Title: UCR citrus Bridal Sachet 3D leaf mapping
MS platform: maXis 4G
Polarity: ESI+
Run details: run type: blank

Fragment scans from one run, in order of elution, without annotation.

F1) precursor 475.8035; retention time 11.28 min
productMz:89.0586, y:53
productMz:133.0854, y:100
productMz:177.1187, y:39
productMz:254.1393, y:39
productMz:408.7442, y:42
productMz:411.2343, y:70
productMz:459.2755, y:44
productMz:464.8098, y:65
productMz:467.2925, y:71
productMz:475.8004, y:60

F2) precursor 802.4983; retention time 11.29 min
productMz:188.0665, y:3
productMz:271.1544, y:2
productMz:287.1445, y:2
productMz:435.2178, y:2
productMz:729.3949, y:2
productMz:798.5571, y:11
productMz:799.5591, y:4
productMz:800.4530, y:2
productMz:800.5566, y:3
productMz:802.5007, y:100

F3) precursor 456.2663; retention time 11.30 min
productMz:133.0859, y:15
productMz:164.1124, y:6
productMz:166.0916, y:11
productMz:278.2229, y:6
productMz:363.1834, y:5
productMz:389.2235, y:5
productMz:445.2762, y:9
productMz:454.2803, y:5
productMz:454.3910, y:5
productMz:456.2683, y:100

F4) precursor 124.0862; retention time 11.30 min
productMz:113.5116, y:9
productMz:124.0857, y:100

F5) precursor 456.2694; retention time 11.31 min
productMz:89.0623, y:7
productMz:121.0618, y:5
productMz:133.0813, y:7
productMz:210.1149, y:6
productMz:254.1462, y:5
productMz:315.1697, y:5
productMz:389.2203, y:5
productMz:445.2764, y:11
productMz:454.2911, y:6
productMz:456.2713, y:100

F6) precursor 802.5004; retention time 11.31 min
productMz:147.0808, y:2
productMz:232.0941, y:3
productMz:287.1411, y:3
productMz:375.1939, y:4
productMz:479.2447, y:2
productMz:551.3049, y:4
productMz:782.5375, y:2
productMz:798.5435, y:9
productMz:799.5308, y:2
productMz:802.4987, y:100

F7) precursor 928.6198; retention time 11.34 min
productMz:89.0570, y:12
productMz:133.0834, y:12
productMz:170.9826, y:7
productMz:177.1057, y:14
productMz:233.1844, y:9
productMz:274.2911, y:7
productMz:757.4696, y:11
productMz:866.5641, y:7
productMz:911.6027, y:8
productMz:928.6154, y:100

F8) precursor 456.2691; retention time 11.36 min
productMz:167.0379, y:8
productMz:199.0950, y:8
productMz:232.1201, y:11
productMz:240.1479, y:8
productMz:287.1498, y:9
productMz:304.1919, y:19
productMz:375.1971, y:8
productMz:389.2351, y:8
productMz:391.2146, y:13
productMz:456.2679, y:100

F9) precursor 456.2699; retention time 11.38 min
productMz:89.0585, y:20
productMz:121.0648, y:13
productMz:210.1296, y:13
productMz:271.1511, y:11
productMz:277.2192, y:11
productMz:304.1910, y:11
productMz:363.1881, y:11
productMz:445.2687, y:11
productMz:453.7800, y:13
productMz:456.2718, y:100

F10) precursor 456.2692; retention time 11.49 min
productMz:121.0656, y:11
productMz:188.0962, y:6
productMz:210.1125, y:9
productMz:277.2399, y:6
productMz:407.2001, y:9
productMz:437.2285, y:6
productMz:445.2844, y:12
productMz:446.2887, y:6
productMz:454.3071, y:11
productMz:456.2717, y:100

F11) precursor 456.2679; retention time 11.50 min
productMz:133.0864, y:14
productMz:188.1018, y:8
productMz:208.1313, y:7
productMz:233.1918, y:12
productMz:236.9351, y:9
productMz:323.1781, y:7
productMz:443.3047, y:8
productMz:451.2344, y:7
productMz:453.7951, y:7
productMz:456.2635, y:100

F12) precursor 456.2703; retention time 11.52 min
productMz:89.0617, y:9
productMz:105.0763, y:5
productMz:113.1342, y:10
productMz:166.0914, y:9
productMz:188.1118, y:9
productMz:232.1309, y:6
productMz:389.2154, y:19
productMz:445.2821, y:6
productMz:451.2377, y:9
productMz:456.2697, y:100

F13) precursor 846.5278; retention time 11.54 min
productMz:233.1902, y:5
productMz:507.2765, y:5
productMz:675.9915, y:4
productMz:713.4471, y:3
productMz:808.0021, y:9
productMz:825.5300, y:4
productMz:842.5739, y:12
productMz:843.5804, y:10
productMz:844.5820, y:7
productMz:846.5256, y:100

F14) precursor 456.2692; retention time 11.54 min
productMz:89.0605, y:12
productMz:113.1290, y:7
productMz:155.1041, y:9
productMz:185.9188, y:7
productMz:232.1344, y:7
productMz:277.2198, y:8
productMz:363.1727, y:8
productMz:389.2226, y:10
productMz:445.2737, y:8
productMz:456.2708, y:100

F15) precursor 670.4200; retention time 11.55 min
productMz:234.1950, y:2
productMz:259.1169, y:3
productMz:331.1792, y:2
productMz:347.1663, y:1
productMz:419.2184, y:3
productMz:435.2173, y:2
productMz:667.4725, y:2
productMz:668.4810, y:2
productMz:670.4239, y:100

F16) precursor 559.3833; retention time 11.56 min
productMz:89.0597, y:64
productMz:133.0859, y:100
productMz:177.1145, y:68
productMz:209.1214, y:40
productMz:233.1994, y:36
productMz:255.1627, y:31
productMz:265.1617, y:31
productMz:277.2164, y:36
productMz:321.2433, y:31
productMz:447.2618, y:54

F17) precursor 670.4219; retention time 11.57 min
productMz:155.0656, y:2
productMz:171.0625, y:2
productMz:199.0937, y:3
productMz:218.0742, y:2
productMz:331.1705, y:3
productMz:435.2258, y:2
productMz:597.3341, y:2
productMz:598.3289, y:2
productMz:667.4752, y:3
productMz:670.4225, y:100

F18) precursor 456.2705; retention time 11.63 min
productMz:133.0867, y:10
productMz:144.0799, y:9
productMz:207.0629, y:7
productMz:210.1161, y:7
productMz:282.1779, y:8
productMz:389.2213, y:13
productMz:445.2796, y:9
productMz:454.2390, y:9
productMz:454.2712, y:6
productMz:456.2723, y:100

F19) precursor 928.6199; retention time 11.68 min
productMz:133.0828, y:6
productMz:165.0881, y:6
productMz:233.1987, y:9
productMz:234.1869, y:9
productMz:277.0887, y:8
productMz:277.2151, y:10
productMz:278.2204, y:5
productMz:757.4761, y:12
productMz:911.5894, y:6
productMz:928.6202, y:100

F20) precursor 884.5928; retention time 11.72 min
productMz:87.0454, y:7
productMz:89.0604, y:13
productMz:133.0853, y:13
productMz:233.1902, y:17
productMz:234.1954, y:10
productMz:277.2167, y:9
productMz:713.4310, y:9
productMz:867.5792, y:17
productMz:868.5469, y:7
productMz:884.5970, y:100

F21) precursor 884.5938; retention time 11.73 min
productMz:87.0458, y:7
productMz:121.0655, y:6
productMz:133.0862, y:13
productMz:177.1150, y:4
productMz:233.1857, y:17
productMz:234.1927, y:5
productMz:277.2180, y:9
productMz:867.5673, y:10
productMz:868.5601, y:5
productMz:884.5937, y:100

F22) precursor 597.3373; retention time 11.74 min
productMz:210.1142, y:5
productMz:222.9782, y:5
productMz:277.2221, y:4
productMz:321.8132, y:5
productMz:340.3247, y:6
productMz:463.7575, y:5
productMz:594.3345, y:5
productMz:594.4110, y:7
productMz:595.3480, y:46
productMz:597.3444, y:100

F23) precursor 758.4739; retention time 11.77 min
productMz:199.0931, y:2
productMz:243.1159, y:2
productMz:287.1452, y:2
productMz:331.1824, y:2
productMz:435.2224, y:3
productMz:507.2736, y:2
productMz:754.5261, y:4
productMz:755.5284, y:3
productMz:756.5300, y:2
productMz:758.4733, y:100

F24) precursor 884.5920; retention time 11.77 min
productMz:89.0580, y:7
productMz:131.0685, y:4
productMz:133.0852, y:6
productMz:177.1114, y:4
productMz:221.1382, y:4
productMz:233.1920, y:5
productMz:277.2162, y:13
productMz:321.2377, y:4
productMz:867.5753, y:8
productMz:884.5928, y:100

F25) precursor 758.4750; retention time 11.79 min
productMz:171.0659, y:2
productMz:435.2182, y:2
productMz:479.2483, y:2
productMz:507.2728, y:3
productMz:523.2737, y:2
productMz:685.3793, y:3
productMz:686.3894, y:2
productMz:754.5256, y:4
productMz:755.5261, y:2
productMz:758.4723, y:100

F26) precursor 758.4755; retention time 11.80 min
productMz:232.0882, y:2
productMz:243.1181, y:1
productMz:262.1036, y:2
productMz:419.2294, y:2
productMz:686.3837, y:2
productMz:738.5021, y:2
productMz:754.5194, y:4
productMz:755.5254, y:4
productMz:756.5265, y:2
productMz:758.4734, y:100

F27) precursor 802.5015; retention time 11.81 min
productMz:199.0932, y:2
productMz:287.1474, y:2
productMz:288.1534, y:2
productMz:391.1925, y:2
productMz:567.2903, y:3
productMz:669.4050, y:2
productMz:781.5314, y:3
productMz:798.5360, y:4
productMz:799.5494, y:5
productMz:802.5002, y:100

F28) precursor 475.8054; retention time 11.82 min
productMz:89.0599, y:81
productMz:133.0868, y:84
productMz:166.0944, y:45
productMz:188.1041, y:91
productMz:411.2267, y:86
productMz:411.7318, y:46
productMz:459.2793, y:90
productMz:465.3213, y:50
productMz:467.2838, y:75
productMz:475.8009, y:100

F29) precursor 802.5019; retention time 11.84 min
productMz:243.1203, y:3
productMz:287.1448, y:4
productMz:391.2161, y:3
productMz:463.2507, y:4
productMz:551.3047, y:5
productMz:567.3094, y:5
productMz:729.4120, y:5
productMz:798.5503, y:14
productMz:799.5508, y:3
productMz:802.5001, y:100

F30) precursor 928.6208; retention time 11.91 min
productMz:89.0612, y:11
productMz:133.0864, y:17
productMz:233.1938, y:19
productMz:277.2114, y:10
productMz:757.4623, y:9
productMz:758.4860, y:14
productMz:911.5989, y:8
productMz:912.6337, y:8
productMz:926.6796, y:12
productMz:928.6255, y:100

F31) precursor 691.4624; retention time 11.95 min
productMz:131.0715, y:16
productMz:133.0847, y:37
productMz:177.1109, y:32
productMz:233.1945, y:23
productMz:276.1803, y:16
productMz:277.2151, y:29
productMz:359.1698, y:17
productMz:397.2347, y:17
productMz:625.4017, y:19
productMz:691.4679, y:100

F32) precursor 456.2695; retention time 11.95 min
productMz:89.0551, y:8
productMz:121.0623, y:10
productMz:155.0692, y:8
productMz:276.1495, y:8
productMz:389.2165, y:23
productMz:389.7215, y:13
productMz:445.2844, y:14
productMz:445.7764, y:10
productMz:454.2953, y:10
productMz:456.2676, y:100

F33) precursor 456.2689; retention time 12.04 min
productMz:89.0620, y:14
productMz:113.1311, y:11
productMz:188.1008, y:14
productMz:210.1182, y:17
productMz:360.1874, y:8
productMz:389.1732, y:8
productMz:389.2144, y:12
productMz:445.2770, y:22
productMz:454.2154, y:9
productMz:456.2706, y:100

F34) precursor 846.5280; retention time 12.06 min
productMz:233.1856, y:3
productMz:234.1937, y:3
productMz:257.1338, y:3
productMz:271.1498, y:4
productMz:479.2553, y:5
productMz:567.2966, y:3
productMz:842.5661, y:13
productMz:843.5265, y:4
productMz:843.5771, y:5
productMz:846.5321, y:100

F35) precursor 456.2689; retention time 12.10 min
productMz:89.0617, y:11
productMz:113.1295, y:10
productMz:166.0902, y:13
productMz:211.1084, y:11
productMz:238.0606, y:7
productMz:243.1230, y:8
productMz:367.7112, y:7
productMz:389.2059, y:14
productMz:445.2756, y:11
productMz:456.2681, y:100

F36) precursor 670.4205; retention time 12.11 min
productMz:155.0689, y:2
productMz:171.0621, y:2
productMz:215.0856, y:1
productMz:243.1193, y:2
productMz:287.1506, y:2
productMz:419.2211, y:2
productMz:597.3169, y:2
productMz:667.4689, y:2
productMz:670.4207, y:100

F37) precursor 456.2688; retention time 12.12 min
productMz:102.0655, y:6
productMz:121.0623, y:9
productMz:133.0910, y:8
productMz:209.1206, y:6
productMz:226.1168, y:9
productMz:233.1900, y:8
productMz:389.2116, y:13
productMz:407.2083, y:15
productMz:454.2884, y:6
productMz:456.2698, y:100

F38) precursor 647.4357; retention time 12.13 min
productMz:89.0564, y:36
productMz:133.0853, y:44
productMz:134.0913, y:29
productMz:165.0911, y:22
productMz:177.1141, y:75
productMz:233.1915, y:33
productMz:277.2154, y:33
productMz:581.3608, y:25
productMz:604.4173, y:19
productMz:647.4422, y:100

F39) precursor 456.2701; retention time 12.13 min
productMz:113.1294, y:9
productMz:165.0859, y:19
productMz:199.1382, y:13
productMz:304.7022, y:12
productMz:389.7201, y:15
productMz:391.1852, y:11
productMz:445.2845, y:15
productMz:451.2307, y:10
productMz:453.2707, y:10
productMz:456.2668, y:100

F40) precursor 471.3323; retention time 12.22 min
productMz:89.0605, y:46
productMz:121.0639, y:33
productMz:165.0894, y:25
productMz:221.1385, y:40
productMz:233.1911, y:48
productMz:315.1686, y:31
productMz:359.2126, y:100
productMz:360.2153, y:27
productMz:408.7558, y:61
productMz:464.8137, y:43

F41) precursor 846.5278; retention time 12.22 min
productMz:133.0858, y:4
productMz:215.0884, y:3
productMz:419.2245, y:5
productMz:611.3323, y:4
productMz:713.4521, y:5
productMz:808.0045, y:11
productMz:842.5762, y:12
productMz:843.5768, y:6
productMz:844.5674, y:4
productMz:846.5279, y:100

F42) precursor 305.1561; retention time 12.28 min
productMz:91.0533, y:4
productMz:171.0085, y:2
productMz:208.1721, y:2
productMz:220.8837, y:2
productMz:226.0860, y:3
productMz:262.8264, y:5
productMz:264.8391, y:3
productMz:303.0846, y:2
productMz:303.1432, y:10
productMz:305.1551, y:100

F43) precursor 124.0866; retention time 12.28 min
productMz:123.0894, y:27
productMz:123.9650, y:13
productMz:124.0867, y:100

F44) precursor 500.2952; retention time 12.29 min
productMz:89.0578, y:15
productMz:133.0840, y:13
productMz:165.0889, y:12
productMz:277.2200, y:16
productMz:304.2004, y:20
productMz:326.2101, y:18
productMz:489.3037, y:21
productMz:489.7928, y:12
productMz:497.8145, y:26
productMz:500.2927, y:100

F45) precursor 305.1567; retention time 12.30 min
productMz:91.0536, y:4
productMz:163.9005, y:3
productMz:168.9861, y:6
productMz:212.2268, y:4
productMz:242.0445, y:3
productMz:303.1164, y:3
productMz:305.1562, y:100

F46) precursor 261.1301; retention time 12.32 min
productMz:125.0615, y:5
productMz:149.1300, y:5
productMz:168.0580, y:7
productMz:187.0600, y:5
productMz:205.0408, y:6
productMz:216.1169, y:7
productMz:216.9613, y:5
productMz:261.1287, y:100

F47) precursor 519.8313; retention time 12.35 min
productMz:89.0586, y:51
productMz:133.0834, y:44
productMz:177.1089, y:52
productMz:188.1025, y:55
productMz:452.7701, y:52
productMz:455.2529, y:36
productMz:509.3395, y:43
productMz:511.8234, y:38
productMz:517.3605, y:34
productMz:519.8315, y:100

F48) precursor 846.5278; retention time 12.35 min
productMz:171.0640, y:3
productMz:232.0877, y:3
productMz:375.1997, y:4
productMz:625.3981, y:3
productMz:713.4395, y:5
productMz:808.0049, y:8
productMz:842.5258, y:4
productMz:842.5740, y:9
productMz:844.5914, y:3
productMz:846.5262, y:100

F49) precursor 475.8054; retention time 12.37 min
productMz:87.0406, y:28
productMz:89.0608, y:40
productMz:133.0858, y:100
productMz:221.1517, y:39
productMz:233.1903, y:57
productMz:408.7639, y:31
productMz:411.2265, y:68
productMz:411.7448, y:31
productMz:459.2825, y:44
productMz:467.2983, y:87

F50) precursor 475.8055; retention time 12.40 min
productMz:89.0610, y:100
productMz:133.0854, y:82
productMz:177.1108, y:53
productMz:408.7502, y:39
productMz:411.2293, y:66
productMz:411.7314, y:40
productMz:459.2762, y:94
productMz:467.2925, y:57
productMz:467.7943, y:42
productMz:475.8046, y:43

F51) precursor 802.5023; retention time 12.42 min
productMz:199.0925, y:2
productMz:243.1225, y:3
productMz:287.1462, y:3
productMz:347.1720, y:2
productMz:375.2038, y:3
productMz:435.2154, y:3
productMz:551.3184, y:4
productMz:798.5520, y:6
productMz:799.5449, y:4
productMz:802.4993, y:100

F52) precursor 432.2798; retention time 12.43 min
productMz:89.0586, y:50
productMz:165.0875, y:25
productMz:178.1129, y:27
productMz:185.0251, y:26
productMz:367.1994, y:36
productMz:405.4334, y:32
productMz:415.2460, y:68
productMz:415.2838, y:58
productMz:416.2452, y:42
productMz:432.2828, y:100

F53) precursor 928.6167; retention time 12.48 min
productMz:133.0840, y:15
productMz:233.1895, y:14
productMz:234.1940, y:8
productMz:277.2176, y:15
productMz:479.2268, y:8
productMz:757.4775, y:42
productMz:758.4630, y:19
productMz:759.4758, y:9
productMz:911.5961, y:11
productMz:928.6259, y:100

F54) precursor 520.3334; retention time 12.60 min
productMz:89.0616, y:62
productMz:133.0846, y:53
productMz:165.0903, y:49
productMz:177.1103, y:45
productMz:509.3342, y:43
productMz:511.3152, y:73
productMz:511.8166, y:51
productMz:512.3154, y:46
productMz:517.8555, y:46
productMz:520.3378, y:100

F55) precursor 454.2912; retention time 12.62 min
productMz:113.1358, y:11
productMz:121.0642, y:11
productMz:165.0900, y:11
productMz:270.1468, y:22
productMz:277.2150, y:18
productMz:304.2012, y:14
productMz:389.2192, y:15
productMz:445.2756, y:15
productMz:451.2881, y:100
productMz:452.2967, y:40

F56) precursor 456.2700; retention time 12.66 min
productMz:89.0592, y:8
productMz:133.0839, y:11
productMz:153.8055, y:7
productMz:184.8878, y:7
productMz:277.2181, y:8
productMz:364.1925, y:7
productMz:389.2139, y:13
productMz:445.2737, y:7
productMz:454.2584, y:7
productMz:456.2708, y:100

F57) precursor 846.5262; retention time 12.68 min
productMz:243.1214, y:5
productMz:287.1446, y:6
productMz:331.1729, y:5
productMz:611.3447, y:4
productMz:713.4310, y:5
productMz:808.0035, y:10
productMz:842.5837, y:9
productMz:843.5789, y:5
productMz:844.5853, y:4
productMz:846.5308, y:100

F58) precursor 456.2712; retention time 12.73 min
productMz:89.0599, y:11
productMz:133.0858, y:8
productMz:171.0147, y:6
productMz:188.1034, y:5
productMz:216.0951, y:7
productMz:232.1341, y:5
productMz:254.1501, y:6
productMz:271.1410, y:5
productMz:389.2179, y:7
productMz:456.2671, y:100

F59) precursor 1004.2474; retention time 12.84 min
productMz:285.0109, y:50
productMz:299.0618, y:87
productMz:355.0702, y:78
productMz:357.0681, y:62
productMz:359.0288, y:51
productMz:371.1011, y:100
productMz:372.1012, y:65
productMz:373.0987, y:72
productMz:447.1187, y:46
productMz:1004.2462, y:62

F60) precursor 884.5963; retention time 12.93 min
productMz:89.0585, y:9
productMz:133.0871, y:5
productMz:233.1884, y:14
productMz:277.2154, y:10
productMz:278.2159, y:5
productMz:713.4419, y:23
productMz:714.4503, y:20
productMz:867.5752, y:11
productMz:868.5673, y:8
productMz:884.5977, y:100
